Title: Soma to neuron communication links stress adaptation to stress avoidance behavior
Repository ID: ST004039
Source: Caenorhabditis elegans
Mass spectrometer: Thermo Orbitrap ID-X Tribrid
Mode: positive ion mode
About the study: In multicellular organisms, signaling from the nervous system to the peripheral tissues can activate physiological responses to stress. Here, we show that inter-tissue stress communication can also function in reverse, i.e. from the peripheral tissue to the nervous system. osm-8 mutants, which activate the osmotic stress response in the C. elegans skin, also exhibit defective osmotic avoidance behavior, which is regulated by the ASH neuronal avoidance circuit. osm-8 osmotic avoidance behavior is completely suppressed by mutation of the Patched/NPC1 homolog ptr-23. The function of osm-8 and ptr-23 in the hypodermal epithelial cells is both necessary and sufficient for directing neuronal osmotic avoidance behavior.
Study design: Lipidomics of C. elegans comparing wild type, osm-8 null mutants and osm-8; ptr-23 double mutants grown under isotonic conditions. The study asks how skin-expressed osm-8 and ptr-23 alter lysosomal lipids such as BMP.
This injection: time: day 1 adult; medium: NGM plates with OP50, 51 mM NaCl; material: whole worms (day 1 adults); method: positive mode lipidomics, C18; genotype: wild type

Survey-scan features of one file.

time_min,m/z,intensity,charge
4.88,441.209,2.1e5,-
4.88,466.264,2.1e5,-
4.88,297.130,1.9e5,-
4.88,459.220,1.9e5,-
4.88,369.188,1.8e5,-
4.88,352.197,1.8e5,-
4.88,443.225,1.8e5,-
4.88,368.228,1.7e5,-
4.88,411.199,1.7e5,-
4.88,455.225,1.7e5,-
4.88,471.220,1.7e5,-
4.88,864.514,1.6e5,-
4.88,427.230,1.6e5,-
4.90,521.290,5.8e5,1
4.90,397.183,2.2e5,-
4.90,345.152,2.1e5,-
4.90,454.264,2.0e5,-
4.90,367.173,1.9e5,-
4.90,309.131,1.6e5,-
4.93,379.318,1.3e6,1
4.93,357.336,6.8e5,-
4.93,279.305,6.7e5,-
4.93,552.402,5.6e5,-
4.93,339.326,3.5e5,-
4.93,297.315,3.4e5,-
4.93,417.290,1.8e5,-
4.95,402.394,7.4e5,1
4.95,295.299,6.0e5,-
4.95,400.378,2.3e5,-
4.95,455.334,1.8e5,-
4.98,862.559,9.0e5,1
4.98,284.295,6.2e5,-
4.98,360.232,3.4e5,-
4.98,355.321,2.5e5,-
5.01,816.575,3.4e5,-
5.01,774.527,2.7e5,1
5.03,480.345,1.4e6,1
5.03,412.415,2.3e5,-
5.03,788.543,2.0e5,1
5.06,800.544,5.5e5,1
5.06,432.332,4.4e5,-
5.06,790.522,2.9e5,1
5.06,458.326,1.7e5,-
5.08,529.344,2.7e5,-
5.11,772.491,5.3e5,1
5.11,462.306,2.7e5,-
5.13,482.360,8.6e5,-
5.16,824.543,1.6e6,1
5.16,814.559,8.1e5,1
5.16,806.533,7.1e5,1
5.16,776.543,4.3e5,1
5.18,716.401,5.5e5,1
5.18,617.908,2.1e5,-
5.18,823.207,1.7e5,3
5.18,710.475,1.7e5,-
5.18,1234.307,1.6e5,2
5.21,744.432,6.5e5,1
5.21,1149.733,4.0e5,2
5.21,393.291,3.6e5,-
5.21,434.275,2.9e5,-
5.21,400.342,2.8e5,-
5.21,575.370,2.0e5,2
5.23,478.389,8.5e5,-
5.23,355.284,7.5e5,-
5.23,860.543,6.9e5,-
5.23,766.825,4.4e5,3
5.23,377.266,3.8e5,-
5.23,512.394,2.7e5,-
5.23,575.621,2.7e5,-
5.23,885.568,2.6e5,-
5.23,492.404,2.5e5,1
5.23,868.569,2.3e5,1
5.26,844.549,5.9e5,1
5.26,350.217,5.0e5,-
5.26,540.436,3.0e5,-
5.26,470.420,2.5e5,-
5.26,746.497,2.1e5,-
5.28,796.548,4.0e5,1
5.28,392.264,3.4e5,-
5.28,462.270,2.3e5,-
5.28,864.573,2.3e5,1
5.28,758.532,1.9e5,-
5.31,540.498,1.1e6,1
5.31,748.491,3.1e5,1
5.31,464.373,1.8e5,-
5.33,368.425,6.6e5,1
5.33,412.378,5.5e5,1
5.33,772.512,2.7e5,1
5.36,824.522,4.0e5,1
5.36,819.024,2.4e5,-
5.41,782.533,3.8e5,-
5.41,767.828,2.3e5,-
5.41,1151.238,2.2e5,-
5.41,575.872,1.9e5,2
5.44,332.207,3.3e5,-
5.44,794.533,3.1e5,1
5.46,1065.160,5.4e5,2
5.46,402.358,5.1e5,-
5.46,710.443,3.9e5,3
5.46,588.447,2.2e5,-
5.46,778.522,1.9e5,1
5.46,424.254,1.7e5,-
5.46,856.533,1.7e5,-
5.49,357.300,1.6e6,1
5.49,279.159,1.1e6,1
5.49,822.564,9.8e5,1
5.49,379.282,6.1e5,-
5.49,861.545,2.9e5,-
5.49,479.392,2.9e5,-
5.49,261.148,1.6e5,-
5.51,820.548,2.0e6,1
5.51,786.506,1.2e6,1
5.51,383.331,3.7e5,1
5.51,820.489,3.6e5,1
5.51,566.418,2.5e5,-
5.51,450.357,1.8e5,-
5.56,746.475,2.3e5,-
5.59,802.559,1.2e6,1
5.59,832.511,3.8e5,-
5.59,478.301,2.6e5,-
5.61,420.259,5.0e5,-
5.61,642.465,2.3e5,-
5.61,259.190,1.8e5,-
5.64,371.315,1.5e6,1
5.64,798.528,8.6e5,1
5.64,836.543,7.4e5,1
5.64,416.373,5.3e5,1
5.64,819.024,2.7e5,1
5.64,393.298,2.5e5,-
5.66,770.496,2.0e5,-
5.66,851.043,1.6e5,-
5.69,388.269,3.0e5,-
5.69,733.949,2.4e5,2
5.69,1466.891,1.7e5,1
5.71,736.491,2.0e5,1
5.74,784.549,4.7e5,-
5.74,415.357,4.5e5,1
5.74,796.512,4.0e5,1
5.74,796.488,3.6e5,1
5.74,402.249,2.8e5,-
5.74,846.564,2.6e5,-
5.74,824.578,2.5e5,1
5.74,460.415,2.4e5,-
5.74,506.332,1.9e5,-
5.77,524.371,9.3e5,1
5.77,780.517,3.5e5,1
5.77,432.295,2.8e5,-
5.77,778.501,2.4e5,1
5.79,840.575,8.5e5,1
5.79,808.548,5.5e5,1
5.79,338.342,5.1e5,1
5.82,679.561,3.4e5,-
5.82,311.146,1.8e5,-
5.84,473.318,8.6e5,1
5.84,826.559,6.1e5,1
5.84,518.376,5.0e5,1
5.84,560.423,4.7e5,1
5.84,352.233,3.2e5,-
5.84,760.512,3.0e5,1
5.84,870.548,2.7e5,1
5.84,531.371,1.9e5,-
5.87,824.522,1.1e6,1
5.87,816.481,9.3e5,1
5.87,762.506,3.5e5,1
5.89,408.259,4.5e5,-
5.89,306.191,3.7e5,-
5.89,790.559,2.1e5,-
5.89,450.306,2.0e5,-
5.92,724.491,1.2e6,1
5.92,430.425,1.8e5,-
5.92,688.702,1.6e5,-
5.94,861.552,3.7e5,3
5.94,484.436,3.5e5,-
5.94,646.416,2.7e5,-
5.94,646.165,1.7e5,2
5.97,816.574,1.7e6,1
5.97,847.567,1.7e5,-
5.99,834.504,1.2e6,1
5.99,777.446,5.0e5,1
5.99,862.558,3.6e5,1
5.99,870.575,3.1e5,1
6.02,810.564,2.0e5,-
6.02,788.580,1.6e5,1
6.04,410.399,4.6e5,-
6.07,476.329,4.8e5,1
6.07,712.491,3.6e5,1
6.07,504.361,3.1e5,-
6.07,459.302,2.9e5,-
6.07,546.407,2.0e5,-
6.10,858.575,1.8e6,1
6.10,838.477,2.6e5,1
6.10,801.577,1.9e5,-
6.10,269.138,1.7e5,-
6.12,824.543,9.0e5,1
6.12,784.512,3.7e5,1
6.15,798.564,8.1e5,1
6.15,828.575,2.9e5,-
6.15,766.501,2.7e5,1
6.17,760.548,4.3e5,1
6.17,448.290,4.0e5,-
